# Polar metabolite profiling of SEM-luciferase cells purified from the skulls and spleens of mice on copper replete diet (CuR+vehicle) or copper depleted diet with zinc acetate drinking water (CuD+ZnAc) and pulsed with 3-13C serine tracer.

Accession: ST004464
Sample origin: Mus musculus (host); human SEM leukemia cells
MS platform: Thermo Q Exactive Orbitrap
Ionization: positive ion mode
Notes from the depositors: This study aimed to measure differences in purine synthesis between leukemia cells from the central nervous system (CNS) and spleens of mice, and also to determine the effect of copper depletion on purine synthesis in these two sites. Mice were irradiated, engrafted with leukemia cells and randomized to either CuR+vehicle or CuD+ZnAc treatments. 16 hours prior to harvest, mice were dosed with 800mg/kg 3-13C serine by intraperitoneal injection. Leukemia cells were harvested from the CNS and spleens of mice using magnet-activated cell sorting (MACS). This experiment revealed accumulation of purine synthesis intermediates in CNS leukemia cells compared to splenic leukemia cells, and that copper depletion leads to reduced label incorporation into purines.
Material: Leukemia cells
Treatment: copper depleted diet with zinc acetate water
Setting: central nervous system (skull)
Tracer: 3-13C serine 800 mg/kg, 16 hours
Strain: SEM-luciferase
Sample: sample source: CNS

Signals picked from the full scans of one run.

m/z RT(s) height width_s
72.080 342 4.7e6 8
178.122 348 2.4e6 52
70.065 348 2.1e6 6
72.080 349 5.7e6 7
836.886 349 2.2e6 25
124.099 351 2.6e6 28
88.112 353 2.3e6 75
117.074 354 1.4e7 6
72.080 354 5.3e6 8
241.150 354 4.0e6 26
102.127 356 1.6e7 10
116.066 360 2.7e6 9
116.067 360 1.8e6 8
118.122 361 2.0e6 18
158.153 363 5.1e6 37
116.070 364 4.4e8 26
117.067 364 1.8e6 24
70.065 365 8.1e6 17
116.074 367 2.9e6 23
122.084 368 1.0e7 25
136.075 368 5.7e6 5
116.066 369 2.9e6 14
478.145 369 2.3e6 13
155.010 369 1.9e6 14
147.043 369 1.8e6 5
116.076 369 1.6e6 20
194.047 369 1.6e6 17
378.120 371 1.3e7 17
74.096 372 3.2e6 25
229.150 372 2.0e6 23
124.086 372 1.6e6 8
102.127 374 3.9e6 7
176.139 374 3.5e6 33
88.112 375 4.2e6 8
116.067 375 2.3e6 11
379.124 375 2.1e6 18
263.068 376 6.3e7 22
170.092 376 3.7e7 17
245.059 376 1.9e7 21
147.043 376 5.1e6 7
145.099 376 3.5e6 7
115.039 376 2.5e6 22
321.115 376 1.9e6 22
188.100 376 1.6e6 16
136.075 377 2.3e7 16
285.048 377 9.5e6 20
119.049 377 5.3e6 10
444.124 377 2.9e6 13
182.080 378 9.9e7 16
165.054 378 2.3e7 16
192.108 378 1.5e7 15
123.043 378 9.7e6 16
174.084 378 3.3e6 15
118.065 378 1.4e6 17
117.073 380 9.5e6 5
74.096 380 3.7e6 14
230.182 383 6.2e6 32
90.091 383 2.1e6 18
111.091 383 1.8e6 100
112.086 383 1.6e6 6
117.073 384 8.8e6 32
113.107 385 2.1e6 29
160.133 386 2.0e6 22
162.112 387 3.8e8 21
444.354 387 2.4e6 76
457.278 387 1.4e6 86
146.117 391 7.0e7 21
74.096 391 4.4e6 8
648.428 391 2.9e6 91
162.105 391 2.4e6 14
83.060 391 1.8e6 192
124.086 394 3.8e6 18
162.106 394 2.3e6 20
385.109 395 7.7e6 18
721.473 395 1.9e6 102
88.112 401 1.4e7 20
175.107 401 8.5e6 17
113.107 401 2.2e6 92
122.084 401 1.9e6 38
166.052 407 6.1e6 18
104.070 408 5.0e6 21
810.101 408 1.5e6 20
276.135 411 4.4e6 31
362.104 414 2.0e6 21
247.052 415 4.7e7 29
318.991 415 2.4e7 21
192.049 415 1.8e7 28
322.998 415 4.9e6 20
300.983 415 1.5e6 21
269.032 416 1.3e7 28
173.020 416 2.8e6 29
98.984 416 1.5e6 29
122.081 417 2.2e6 18
73.076 419 1.5e6 6
647.424 424 6.3e6 86
292.000 428 8.6e6 32
333.022 429 2.3e6 33
332.061 433 1.5e6 18
130.158 434 7.1e6 67
247.134 434 1.8e6 20
148.096 438 2.8e6 21
252.138 438 1.6e6 16
235.088 439 6.6e7 18
232.038 441 1.6e6 16
205.066 441 1.4e6 9
248.107 442 1.8e6 11
191.102 445 4.5e6 18
174.039 445 3.7e6 14
323.050 445 2.5e6 13
314.073 445 1.8e6 10
226.177 445 1.7e6 95
212.093 446 1.9e7 23
133.079 446 7.5e6 5
338.327 446 7.3e6 19
219.094 446 1.6e6 17
132.065 448 4.0e7 6
102.054 448 7.3e6 8
338.036 448 6.6e6 23
90.055 448 6.2e6 8
274.084 448 5.0e6 14
110.071 448 3.3e6 6
712.034 449 1.5e6 19
715.030 451 1.6e7 23
709.039 451 8.3e6 21
340.031 451 5.3e6 23
177.043 451 2.5e6 22
285.037 451 2.3e6 21
714.031 451 2.0e6 19
391.033 451 2.0e6 22
292.093 451 1.4e6 16
336.039 452 3.4e6 24
102.054 453 1.1e7 5
444.031 453 4.5e6 19
310.101 453 3.2e6 13
179.040 453 2.5e6 22
258.121 453 1.9e6 5
132.065 454 5.9e7 13
713.033 454 1.9e7 22
711.036 454 1.6e7 22
412.095 454 4.7e6 11
719.024 454 3.7e6 21
497.029 454 3.0e6 19
86.060 454 2.1e6 16
503.021 454 1.5e6 15
283.040 454 1.5e6 23
230.182 454 1.4e6 14
717.027 455 9.2e6 22
448.025 455 3.0e6 19
342.028 455 2.6e6 22
501.023 455 2.5e6 19
450.021 455 1.5e6 17
499.026 456 3.1e6 22
132.083 456 2.2e6 16
132.035 456 1.9e6 11
442.033 456 1.8e6 17
132.118 456 1.6e6 19
165.087 457 1.2e7 8
132.071 457 6.7e6 9
446.027 457 4.8e6 19
707.042 457 2.1e6 21
393.030 457 2.0e6 19
158.153 457 1.7e6 35
74.060 459 9.7e6 17
184.072 459 8.5e6 15
258.091 459 8.5e6 14
362.067 459 3.8e6 15
262.095 459 2.6e6 8
118.079 459 2.5e6 15
258.213 459 2.3e6 16
258.080 459 2.0e6 15
343.148 459 1.5e6 10
132.076 460 9.0e8 16
120.065 460 1.2e8 18
156.076 460 1.1e8 14
133.079 460 4.4e7 16
102.054 460 1.8e7 11
110.071 460 1.1e7 14
441.137 460 1.1e7 14
104.106 460 9.4e6 16
114.066 460 7.6e6 17
259.100 460 5.2e6 17
124.999 460 4.9e6 14
263.138 460 3.2e6 9
125.075 460 2.5e6 16
258.102 461 1.5e9 16
133.073 461 1.1e7 16
442.102 461 1.6e6 23
389.160 462 1.1e7 10
336.074 462 5.2e6 27
270.140 462 1.5e6 24
515.179 463 3.8e6 11
316.149 463 2.8e6 11
132.072 464 4.2e6 8
190.129 464 1.7e6 13
102.055 465 1.5e7 13
102.127 465 6.2e6 24
141.998 465 2.7e6 17
90.055 467 1.0e8 7
666.097 467 8.1e6 15
139.122 467 6.9e6 162
